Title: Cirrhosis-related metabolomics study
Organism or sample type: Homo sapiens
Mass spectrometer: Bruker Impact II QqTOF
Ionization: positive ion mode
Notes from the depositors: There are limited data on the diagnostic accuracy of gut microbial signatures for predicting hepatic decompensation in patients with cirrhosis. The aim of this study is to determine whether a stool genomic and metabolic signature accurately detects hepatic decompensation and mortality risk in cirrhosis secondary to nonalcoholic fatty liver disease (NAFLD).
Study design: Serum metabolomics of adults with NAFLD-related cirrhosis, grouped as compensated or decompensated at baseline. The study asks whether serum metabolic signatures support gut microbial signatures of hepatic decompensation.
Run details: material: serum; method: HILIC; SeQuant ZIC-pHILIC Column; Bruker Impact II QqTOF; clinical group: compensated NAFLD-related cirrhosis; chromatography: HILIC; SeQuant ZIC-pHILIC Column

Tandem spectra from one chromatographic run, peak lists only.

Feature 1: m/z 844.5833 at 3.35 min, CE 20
mass 87.080 | height 0.466
mass 89.060 | height 0.976
mass 101.098 | height 0.427
mass 103.076 | height 0.904
mass 133.086 | height 1.000
mass 147.102 | height 0.802
mass 159.139 | height 0.413
mass 177.111 | height 0.435
mass 191.129 | height 0.389
mass 205.143 | height 0.361

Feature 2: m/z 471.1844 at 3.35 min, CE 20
mass 299.137 | height 0.268
mass 325.119 | height 1.000
mass 326.118 | height 0.311
mass 371.160 | height 0.432
mass 411.153 | height 0.272
mass 429.165 | height 0.515

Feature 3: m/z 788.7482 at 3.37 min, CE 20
mass 87.081 | height 0.195
mass 89.060 | height 1.000
mass 103.076 | height 0.381
mass 115.113 | height 0.147
mass 129.090 | height 0.167
mass 133.086 | height 0.722
mass 147.102 | height 0.425
mass 177.112 | height 0.334
mass 191.126 | height 0.300
mass 205.145 | height 0.146

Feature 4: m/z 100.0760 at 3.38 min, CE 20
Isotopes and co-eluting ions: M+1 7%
mass 100.076 | height 1.000

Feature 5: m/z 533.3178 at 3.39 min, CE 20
mass 337.253 | height 0.150
mass 462.268 | height 1.000
mass 463.271 | height 0.300
mass 464.270 | height 0.083
mass 480.278 | height 0.371
mass 481.282 | height 0.126
mass 498.290 | height 0.373
mass 499.292 | height 0.108
mass 516.300 | height 0.602
mass 517.304 | height 0.146

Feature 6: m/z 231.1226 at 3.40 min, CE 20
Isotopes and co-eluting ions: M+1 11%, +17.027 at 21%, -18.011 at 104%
mass 85.029 | height 0.821
mass 93.070 | height 0.773
mass 109.065 | height 0.634
mass 135.080 | height 0.923
mass 177.091 | height 1.000
mass 199.097 | height 0.900

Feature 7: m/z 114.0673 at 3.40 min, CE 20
mass 70.065 | height 1.000

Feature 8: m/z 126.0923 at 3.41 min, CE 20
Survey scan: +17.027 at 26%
mass 98.059 | height 0.810
mass 126.091 | height 1.000

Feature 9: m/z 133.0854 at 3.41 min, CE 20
mass 86.096 | height 1.000

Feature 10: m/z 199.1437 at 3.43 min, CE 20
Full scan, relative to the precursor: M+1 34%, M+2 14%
mass 100.076 | height 1.000
mass 101.080 | height 0.042

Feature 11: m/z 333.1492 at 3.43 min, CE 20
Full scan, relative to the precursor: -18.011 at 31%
mass 100.076 | height 0.156
mass 136.075 | height 0.126
mass 162.090 | height 0.127
mass 174.090 | height 0.276
mass 186.090 | height 0.172
mass 190.083 | height 0.124
mass 231.111 | height 0.122
mass 233.128 | height 0.120
mass 315.135 | height 0.243
mass 333.145 | height 1.000

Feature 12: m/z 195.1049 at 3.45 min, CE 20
mass 100.076 | height 1.000

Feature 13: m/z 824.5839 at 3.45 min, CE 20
mass 87.081 | height 0.294
mass 89.060 | height 1.000
mass 101.059 | height 0.262
mass 103.075 | height 0.658
mass 133.086 | height 0.448
mass 145.122 | height 0.270
mass 147.101 | height 0.361
mass 191.127 | height 0.393
mass 549.489 | height 0.440

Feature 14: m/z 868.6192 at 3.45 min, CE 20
mass 87.081 | height 0.451
mass 89.061 | height 1.000
mass 101.096 | height 0.449
mass 103.075 | height 0.764
mass 133.085 | height 0.700
mass 147.102 | height 0.634

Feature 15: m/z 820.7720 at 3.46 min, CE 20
mass 87.081 | height 0.386
mass 89.060 | height 1.000
mass 101.096 | height 0.266
mass 103.076 | height 0.624
mass 117.091 | height 0.280
mass 133.085 | height 0.720
mass 147.102 | height 0.645
mass 159.136 | height 0.276
mass 177.112 | height 0.475
mass 191.127 | height 0.274

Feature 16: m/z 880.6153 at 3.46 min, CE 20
mass 87.080 | height 0.093
mass 89.060 | height 0.171
mass 103.076 | height 0.114
mass 601.518 | height 0.290
mass 602.523 | height 0.180
mass 603.537 | height 1.000
mass 604.543 | height 0.401
mass 605.547 | height 0.304
mass 606.552 | height 0.103
mass 863.559 | height 0.131

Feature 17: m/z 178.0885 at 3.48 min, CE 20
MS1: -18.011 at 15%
mass 100.076 | height 1.000
mass 101.079 | height 0.070
mass 114.092 | height 0.288

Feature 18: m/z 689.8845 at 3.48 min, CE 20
mass 89.060 | height 1.000
mass 103.076 | height 0.559
mass 133.085 | height 0.632
mass 147.101 | height 0.323
mass 191.126 | height 0.377
mass 301.118 | height 0.258

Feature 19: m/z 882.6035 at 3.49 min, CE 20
mass 89.060 | height 0.154
mass 103.075 | height 0.111
mass 133.086 | height 0.158
mass 147.100 | height 0.128
mass 603.537 | height 1.000
mass 604.540 | height 0.445
mass 605.546 | height 0.297
mass 606.552 | height 0.142
mass 863.566 | height 0.160
mass 864.573 | height 0.107

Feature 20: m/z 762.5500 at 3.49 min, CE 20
mass 87.081 | height 0.175
mass 89.060 | height 1.000
mass 101.060 | height 0.182
mass 101.095 | height 0.224
mass 103.076 | height 0.394
mass 133.087 | height 0.652
mass 147.102 | height 0.272
mass 177.112 | height 0.173
mass 191.128 | height 0.221

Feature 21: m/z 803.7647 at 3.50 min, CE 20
mass 89.060 | height 1.000
mass 103.076 | height 0.467
mass 133.086 | height 0.596
mass 147.101 | height 0.323
mass 177.113 | height 0.246
mass 205.142 | height 0.217

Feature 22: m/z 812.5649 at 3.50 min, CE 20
mass 89.060 | height 1.000
mass 103.076 | height 0.755
mass 133.086 | height 0.803
mass 147.102 | height 0.803
mass 205.143 | height 0.395
mass 315.134 | height 0.368

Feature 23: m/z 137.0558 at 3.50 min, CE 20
mass 109.065 | height 1.000

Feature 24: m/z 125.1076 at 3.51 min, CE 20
mass 98.061 | height 1.000

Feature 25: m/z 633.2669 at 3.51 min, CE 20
mass 631.244 | height 0.200
mass 633.258 | height 1.000

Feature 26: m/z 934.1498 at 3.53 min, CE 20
mass 89.060 | height 0.730
mass 133.086 | height 0.741
mass 448.307 | height 0.673
mass 575.502 | height 0.998
mass 577.524 | height 1.000

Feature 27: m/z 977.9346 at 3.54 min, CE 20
mass 516.300 | height 0.599
mass 585.269 | height 1.000

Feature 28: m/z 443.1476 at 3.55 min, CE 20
mass 443.145 | height 1.000

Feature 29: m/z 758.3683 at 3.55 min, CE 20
mass 87.081 | height 0.257
mass 89.060 | height 1.000
mass 101.096 | height 0.247
mass 103.076 | height 0.457
mass 129.091 | height 0.236
mass 131.106 | height 0.225
mass 133.085 | height 0.509
mass 147.101 | height 0.432
mass 177.112 | height 0.347
mass 191.127 | height 0.319

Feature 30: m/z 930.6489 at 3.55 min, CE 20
mass 89.060 | height 1.000

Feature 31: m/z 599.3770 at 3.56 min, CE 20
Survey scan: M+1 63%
mass 100.076 | height 1.000
mass 299.140 | height 0.638
mass 464.281 | height 0.711
mass 465.283 | height 0.348
mass 482.295 | height 0.297
mass 597.241 | height 0.250

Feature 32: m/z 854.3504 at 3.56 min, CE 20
mass 89.059 | height 0.370
mass 103.075 | height 0.171
mass 133.086 | height 0.269
mass 147.103 | height 0.226
mass 575.505 | height 0.937
mass 576.507 | height 0.513
mass 577.520 | height 1.000
mass 578.526 | height 0.300
mass 837.551 | height 0.181

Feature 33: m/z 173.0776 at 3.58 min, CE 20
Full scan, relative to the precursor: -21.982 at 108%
mass 100.076 | height 1.000
mass 107.086 | height 0.675
mass 109.064 | height 0.684

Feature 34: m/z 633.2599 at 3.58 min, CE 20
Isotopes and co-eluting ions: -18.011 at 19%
mass 89.060 | height 0.166
mass 299.138 | height 0.225
mass 427.153 | height 0.143
mass 631.237 | height 0.208
mass 633.257 | height 1.000

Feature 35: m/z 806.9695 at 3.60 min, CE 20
mass 89.060 | height 1.000
mass 103.076 | height 0.707
mass 133.087 | height 0.636
mass 145.122 | height 0.264
mass 147.101 | height 0.377
mass 177.112 | height 0.281
mass 191.128 | height 0.304

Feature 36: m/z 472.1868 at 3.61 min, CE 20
mass 299.140 | height 0.498
mass 325.118 | height 1.000
mass 326.121 | height 0.310
mass 371.158 | height 0.531
mass 411.155 | height 0.470
mass 429.166 | height 0.706
mass 472.182 | height 0.717

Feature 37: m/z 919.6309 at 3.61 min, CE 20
mass 89.060 | height 1.000
mass 133.087 | height 0.877

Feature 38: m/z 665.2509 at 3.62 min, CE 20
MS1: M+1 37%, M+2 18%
mass 89.060 | height 1.000
mass 103.075 | height 0.428
mass 133.086 | height 0.643
mass 315.134 | height 0.766
mass 333.108 | height 0.317
mass 443.143 | height 0.486
mass 529.210 | height 0.312
mass 587.212 | height 0.348
mass 647.232 | height 0.293
mass 665.250 | height 0.999

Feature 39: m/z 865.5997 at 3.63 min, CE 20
mass 89.060 | height 1.000
mass 103.076 | height 0.632
mass 133.087 | height 0.831
mass 147.101 | height 0.826
mass 603.539 | height 0.840

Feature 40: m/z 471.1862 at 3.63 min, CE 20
mass 299.142 | height 0.410
mass 325.118 | height 1.000
mass 371.162 | height 0.444
mass 411.157 | height 0.328
mass 429.170 | height 0.448

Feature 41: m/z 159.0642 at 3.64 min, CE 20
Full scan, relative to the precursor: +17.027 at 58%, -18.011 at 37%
mass 100.076 | height 1.000
mass 101.080 | height 0.049

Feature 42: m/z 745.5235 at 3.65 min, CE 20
mass 89.060 | height 1.000
mass 101.059 | height 0.157
mass 103.077 | height 0.427
mass 133.086 | height 0.550
mass 145.122 | height 0.182
mass 147.102 | height 0.311
mass 177.113 | height 0.249
mass 191.128 | height 0.295
mass 235.153 | height 0.153
mass 301.118 | height 0.275

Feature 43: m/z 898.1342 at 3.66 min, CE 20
mass 89.060 | height 1.000
mass 147.102 | height 0.414
mass 448.308 | height 0.642

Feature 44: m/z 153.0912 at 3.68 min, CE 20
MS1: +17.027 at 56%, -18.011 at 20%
mass 70.065 | height 0.260
mass 82.065 | height 0.307
mass 100.076 | height 0.182
mass 109.077 | height 1.000
mass 128.070 | height 0.552

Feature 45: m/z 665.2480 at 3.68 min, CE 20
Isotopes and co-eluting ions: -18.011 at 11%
mass 89.060 | height 0.726
mass 103.076 | height 0.309
mass 133.085 | height 0.415
mass 147.101 | height 0.353
mass 315.097 | height 0.254
mass 315.135 | height 0.750
mass 443.144 | height 0.383
mass 461.156 | height 0.277
mass 647.232 | height 0.306
mass 665.247 | height 1.000

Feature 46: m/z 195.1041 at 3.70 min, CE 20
mass 100.076 | height 1.000

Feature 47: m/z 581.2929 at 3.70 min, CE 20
mass 283.106 | height 0.051
mass 286.130 | height 0.210
mass 295.107 | height 0.118
mass 299.139 | height 1.000
mass 300.143 | height 0.068
mass 466.301 | height 0.370
mass 467.305 | height 0.137
mass 483.328 | height 0.060

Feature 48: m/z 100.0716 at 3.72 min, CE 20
mass 72.045 | height 0.223
mass 72.081 | height 0.401
mass 82.066 | height 1.000

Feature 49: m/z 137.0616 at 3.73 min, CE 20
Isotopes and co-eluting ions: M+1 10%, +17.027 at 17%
mass 94.041 | height 0.810
mass 137.059 | height 1.000

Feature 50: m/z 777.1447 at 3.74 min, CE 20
mass 73.065 | height 0.227
mass 89.060 | height 1.000
mass 101.095 | height 0.204
mass 103.076 | height 0.680
mass 115.112 | height 0.229
mass 117.092 | height 0.218
mass 133.086 | height 0.779
mass 147.100 | height 0.398
mass 177.112 | height 0.226
mass 191.127 | height 0.253

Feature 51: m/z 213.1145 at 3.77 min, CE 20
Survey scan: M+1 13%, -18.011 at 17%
mass 177.091 | height 1.000

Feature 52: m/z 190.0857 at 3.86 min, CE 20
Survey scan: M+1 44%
mass 81.070 | height 0.192
mass 87.044 | height 0.146
mass 109.065 | height 0.281
mass 111.046 | height 0.126
mass 130.064 | height 1.000
mass 131.069 | height 0.167
mass 137.060 | height 0.420
mass 155.070 | height 0.196
mass 172.075 | height 0.116
mass 173.079 | height 0.177

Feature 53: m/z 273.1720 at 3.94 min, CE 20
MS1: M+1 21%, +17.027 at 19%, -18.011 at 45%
mass 69.070 | height 0.549
mass 93.070 | height 0.612
mass 95.086 | height 0.462
mass 97.101 | height 0.874
mass 125.096 | height 0.738
mass 130.049 | height 1.000
mass 171.102 | height 0.465
mass 195.102 | height 0.568

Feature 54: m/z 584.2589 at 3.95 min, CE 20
mass 283.108 | height 0.023
mass 286.130 | height 0.126
mass 287.134 | height 0.028
mass 297.123 | height 0.025
mass 299.139 | height 1.000
mass 300.141 | height 0.181
mass 301.148 | height 0.023
mass 581.241 | height 0.035
mass 582.248 | height 0.141
mass 584.263 | height 0.411

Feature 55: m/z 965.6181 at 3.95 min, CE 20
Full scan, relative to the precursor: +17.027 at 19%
mass 414.302 | height 0.259
mass 432.312 | height 0.506
mass 450.322 | height 0.923
mass 451.326 | height 0.261
mass 480.279 | height 0.271
mass 498.288 | height 0.576
mass 499.290 | height 0.216
mass 516.299 | height 0.875
mass 517.304 | height 0.286
mass 965.613 | height 1.000

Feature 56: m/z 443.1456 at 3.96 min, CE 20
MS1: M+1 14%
mass 181.073 | height 0.450
mass 257.174 | height 0.229
mass 425.131 | height 0.230
mass 443.147 | height 1.000

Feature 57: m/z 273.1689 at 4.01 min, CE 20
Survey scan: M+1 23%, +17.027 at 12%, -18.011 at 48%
mass 81.069 | height 0.659
mass 95.085 | height 1.000
mass 97.101 | height 0.893
mass 123.079 | height 0.822
mass 125.096 | height 0.726
mass 130.050 | height 0.644
mass 195.103 | height 0.701
mass 257.174 | height 0.603

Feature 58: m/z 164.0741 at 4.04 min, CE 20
mass 100.076 | height 1.000

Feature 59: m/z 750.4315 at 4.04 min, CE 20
mass 89.060 | height 0.373
mass 101.060 | height 0.068
mass 103.075 | height 0.197
mass 133.086 | height 0.235
mass 147.101 | height 0.161
mass 177.111 | height 0.095
mass 191.129 | height 0.103
mass 301.119 | height 1.000
mass 302.123 | height 0.234
mass 750.432 | height 0.128

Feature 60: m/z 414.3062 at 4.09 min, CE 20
mass 76.039 | height 0.453
mass 103.039 | height 0.169
mass 119.085 | height 0.230
mass 181.071 | height 1.000
mass 182.074 | height 0.140
mass 323.274 | height 0.138
mass 339.267 | height 0.237
mass 341.284 | height 0.163
mass 414.301 | height 0.887

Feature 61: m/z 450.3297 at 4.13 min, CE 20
mass 76.040 | height 0.069
mass 158.081 | height 0.062
mass 201.163 | height 0.050
mass 321.258 | height 0.058
mass 339.268 | height 0.144
mass 414.301 | height 1.000
mass 415.305 | height 0.300
mass 416.307 | height 0.040
mass 432.312 | height 0.332
mass 433.316 | height 0.102

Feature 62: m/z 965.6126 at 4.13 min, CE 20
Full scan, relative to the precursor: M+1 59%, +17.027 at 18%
mass 414.302 | height 0.109
mass 432.310 | height 0.229
mass 450.320 | height 0.413
mass 451.326 | height 0.150
mass 480.279 | height 0.344
mass 498.288 | height 0.620
mass 499.293 | height 0.160
mass 516.299 | height 0.864
mass 517.301 | height 0.283
mass 965.611 | height 1.000

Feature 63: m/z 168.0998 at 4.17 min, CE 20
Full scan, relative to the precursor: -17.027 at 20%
mass 123.092 | height 1.000

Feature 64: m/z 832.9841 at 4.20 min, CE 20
mass 87.081 | height 0.375
mass 89.060 | height 1.000
mass 101.097 | height 0.260
mass 103.076 | height 0.407
mass 115.111 | height 0.179
mass 133.086 | height 0.772
mass 145.124 | height 0.167
mass 147.101 | height 0.297
mass 159.138 | height 0.265
mass 177.112 | height 0.214

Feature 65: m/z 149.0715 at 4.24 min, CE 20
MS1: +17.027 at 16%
mass 136.078 | height 0.866
mass 149.071 | height 1.000

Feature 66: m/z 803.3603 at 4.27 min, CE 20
mass 87.081 | height 0.307
mass 89.060 | height 1.000
mass 101.060 | height 0.261
mass 101.096 | height 0.304
mass 103.076 | height 0.454
mass 131.105 | height 0.225
mass 133.086 | height 0.627
mass 147.101 | height 0.502
mass 177.112 | height 0.314
mass 191.128 | height 0.412

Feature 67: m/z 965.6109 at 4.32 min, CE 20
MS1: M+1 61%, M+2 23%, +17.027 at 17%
mass 432.311 | height 0.116
mass 450.322 | height 0.189
mass 462.267 | height 0.180
mass 480.279 | height 0.284
mass 481.282 | height 0.088
mass 498.289 | height 0.771
mass 499.292 | height 0.209
mass 516.300 | height 1.000
mass 517.303 | height 0.289
mass 965.610 | height 0.971

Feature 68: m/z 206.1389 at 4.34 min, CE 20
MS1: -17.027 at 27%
mass 76.075 | height 1.000
mass 137.046 | height 0.600

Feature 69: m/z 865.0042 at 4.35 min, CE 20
mass 89.060 | height 1.000
mass 103.075 | height 0.658
mass 115.113 | height 0.274
mass 133.085 | height 0.639
mass 147.101 | height 0.515
mass 159.137 | height 0.281
mass 177.111 | height 0.338
mass 191.127 | height 0.362
mass 346.123 | height 0.458
mass 520.514 | height 0.406

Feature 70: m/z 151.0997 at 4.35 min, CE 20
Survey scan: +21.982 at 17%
mass 81.045 | height 0.202
mass 86.060 | height 1.000
mass 108.080 | height 0.146
mass 109.028 | height 0.115
mass 136.038 | height 0.256
mass 136.075 | height 0.254

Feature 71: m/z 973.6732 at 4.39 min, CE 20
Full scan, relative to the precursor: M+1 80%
mass 496.341 | height 0.025
mass 520.339 | height 0.240
mass 521.345 | height 0.252
mass 522.356 | height 0.889
mass 523.358 | height 0.279
mass 524.371 | height 1.000
mass 525.374 | height 0.262
mass 526.379 | height 0.060
mass 971.669 | height 0.028
mass 973.679 | height 0.037

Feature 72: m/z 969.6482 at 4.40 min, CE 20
mass 516.302 | height 0.032
mass 520.340 | height 1.000
mass 521.344 | height 0.277
mass 522.355 | height 0.611
mass 523.359 | height 0.156
mass 524.372 | height 0.500
mass 525.376 | height 0.092
mass 966.615 | height 0.041
mass 967.614 | height 0.028
mass 969.654 | height 0.024

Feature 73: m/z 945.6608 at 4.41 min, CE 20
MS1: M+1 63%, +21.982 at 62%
mass 494.324 | height 0.030
mass 496.340 | height 1.000
mass 497.344 | height 0.309
mass 498.348 | height 0.049
mass 945.652 | height 0.026

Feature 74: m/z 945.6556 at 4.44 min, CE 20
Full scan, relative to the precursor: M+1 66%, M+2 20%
mass 494.324 | height 0.023
mass 496.341 | height 1.000
mass 497.343 | height 0.246
mass 498.344 | height 0.044
mass 945.649 | height 0.027

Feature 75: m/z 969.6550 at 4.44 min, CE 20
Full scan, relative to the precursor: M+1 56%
mass 496.340 | height 0.042
mass 520.340 | height 1.000
mass 521.342 | height 0.307
mass 522.355 | height 0.596
mass 523.359 | height 0.158
mass 524.371 | height 0.412
mass 525.373 | height 0.062
mass 966.621 | height 0.044
mass 967.621 | height 0.026
mass 969.654 | height 0.030

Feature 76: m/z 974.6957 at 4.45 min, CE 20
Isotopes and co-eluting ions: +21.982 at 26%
mass 496.338 | height 0.066
mass 520.339 | height 0.087
mass 521.342 | height 0.095
mass 522.356 | height 0.694
mass 523.360 | height 0.250
mass 524.371 | height 1.000
mass 525.375 | height 0.247
mass 526.379 | height 0.046

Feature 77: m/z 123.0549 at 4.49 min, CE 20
mass 80.049 | height 0.603
mass 123.056 | height 1.000

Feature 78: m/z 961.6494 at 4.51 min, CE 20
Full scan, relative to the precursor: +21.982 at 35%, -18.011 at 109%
mass 448.306 | height 0.047
mass 450.317 | height 0.055
mass 462.269 | height 0.047
mass 496.340 | height 1.000
mass 497.345 | height 0.250
mass 498.291 | height 0.136
mass 498.349 | height 0.056
mass 516.300 | height 0.194
mass 520.339 | height 0.146
mass 961.643 | height 0.060

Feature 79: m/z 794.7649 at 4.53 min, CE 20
mass 87.080 | height 0.249
mass 89.060 | height 0.871
mass 103.076 | height 0.438
mass 115.112 | height 0.264
mass 133.086 | height 0.596
mass 147.102 | height 0.458
mass 177.112 | height 0.349
mass 205.144 | height 0.242
mass 496.340 | height 1.000
mass 497.349 | height 0.272

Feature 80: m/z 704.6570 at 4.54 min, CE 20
mass 87.081 | height 0.074
mass 89.060 | height 0.370
mass 103.076 | height 0.194
mass 133.087 | height 0.279
mass 147.101 | height 0.127
mass 177.112 | height 0.092
mass 184.073 | height 1.000
mass 191.127 | height 0.081

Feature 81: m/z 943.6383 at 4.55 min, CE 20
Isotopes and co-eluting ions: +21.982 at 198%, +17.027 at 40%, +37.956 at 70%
mass 494.329 | height 0.038
mass 496.341 | height 1.000
mass 497.345 | height 0.258
mass 498.347 | height 0.036

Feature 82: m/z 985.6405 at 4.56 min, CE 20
mass 496.341 | height 0.140
mass 516.304 | height 0.082
mass 520.339 | height 1.000
mass 521.343 | height 0.249
mass 522.355 | height 0.614
mass 523.357 | height 0.130
mass 524.369 | height 0.405
mass 525.375 | height 0.084
mass 985.654 | height 0.089

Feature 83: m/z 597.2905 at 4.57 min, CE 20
mass 299.138 | height 0.259
mass 339.290 | height 0.315
mass 341.307 | height 0.245
mass 464.283 | height 1.000
mass 465.285 | height 0.454
mass 482.294 | height 0.432
mass 597.287 | height 0.309

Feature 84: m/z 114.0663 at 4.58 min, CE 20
mass 71.049 | height 1.000
mass 114.066 | height 0.741

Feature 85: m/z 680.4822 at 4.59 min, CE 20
mass 89.060 | height 1.000
mass 103.075 | height 0.314
mass 133.086 | height 0.725
mass 147.101 | height 0.337
mass 191.127 | height 0.254
mass 663.455 | height 0.993
mass 664.462 | height 0.395

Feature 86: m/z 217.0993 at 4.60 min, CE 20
mass 79.054 | height 0.333
mass 85.028 | height 0.583
mass 93.070 | height 0.543
mass 107.049 | height 0.391
mass 121.065 | height 0.781
mass 139.075 | height 0.685
mass 149.059 | height 0.770
mass 167.070 | height 0.890
mass 185.081 | height 1.000

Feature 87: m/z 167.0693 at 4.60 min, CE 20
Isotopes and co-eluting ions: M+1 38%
mass 124.087 | height 1.000

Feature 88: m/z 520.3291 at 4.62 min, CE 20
mass 86.096 | height 0.031
mass 104.107 | height 0.776
mass 105.110 | height 0.038
mass 184.073 | height 1.000
mass 185.076 | height 0.049
mass 258.109 | height 0.021
mass 502.328 | height 0.050
mass 504.343 | height 0.020

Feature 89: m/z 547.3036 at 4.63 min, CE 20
mass 104.107 | height 0.878
mass 105.110 | height 0.165
mass 184.073 | height 1.000
mass 414.298 | height 0.597
mass 415.309 | height 0.169
mass 430.293 | height 0.181
mass 432.310 | height 0.170
mass 544.340 | height 0.599
mass 545.345 | height 0.822

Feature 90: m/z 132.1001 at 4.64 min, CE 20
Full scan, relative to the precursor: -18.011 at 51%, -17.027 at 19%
mass 86.097 | height 1.000

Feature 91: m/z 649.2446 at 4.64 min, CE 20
mass 89.060 | height 0.573
mass 133.085 | height 0.478
mass 184.071 | height 0.311
mass 299.138 | height 0.671
mass 325.119 | height 0.464
mass 514.182 | height 0.289
mass 631.242 | height 0.395
mass 649.253 | height 1.000

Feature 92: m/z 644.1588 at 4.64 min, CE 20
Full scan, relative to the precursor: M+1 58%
mass 89.060 | height 0.224
mass 642.154 | height 1.000
mass 644.158 | height 0.525

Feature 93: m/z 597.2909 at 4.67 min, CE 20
mass 299.138 | height 0.154
mass 337.275 | height 0.106
mass 339.287 | height 0.129
mass 464.284 | height 1.000
mass 465.286 | height 0.290
mass 466.289 | height 0.115
mass 482.292 | height 0.228
mass 517.327 | height 0.109
mass 597.290 | height 0.214

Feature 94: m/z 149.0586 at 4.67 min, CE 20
mass 86.060 | height 1.000

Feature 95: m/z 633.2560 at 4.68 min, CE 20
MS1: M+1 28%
mass 299.139 | height 0.177
mass 427.148 | height 0.089
mass 631.240 | height 0.106
mass 633.258 | height 1.000

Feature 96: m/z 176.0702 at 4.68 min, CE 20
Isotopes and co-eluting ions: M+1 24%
mass 130.066 | height 1.000

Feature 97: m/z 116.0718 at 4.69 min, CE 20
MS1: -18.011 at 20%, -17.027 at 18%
mass 70.065 | height 0.625
mass 72.081 | height 1.000

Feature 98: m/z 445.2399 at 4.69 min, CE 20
mass 241.143 | height 0.190
mass 309.257 | height 1.000
mass 337.254 | height 0.278
mass 355.263 | height 0.803
mass 373.274 | height 0.305
mass 430.293 | height 0.374

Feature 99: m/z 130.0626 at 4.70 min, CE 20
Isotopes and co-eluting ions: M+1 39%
mass 86.097 | height 0.782
mass 130.065 | height 1.000

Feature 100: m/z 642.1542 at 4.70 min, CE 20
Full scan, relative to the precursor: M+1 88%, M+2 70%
mass 89.060 | height 0.216
mass 133.086 | height 0.134
mass 642.152 | height 1.000
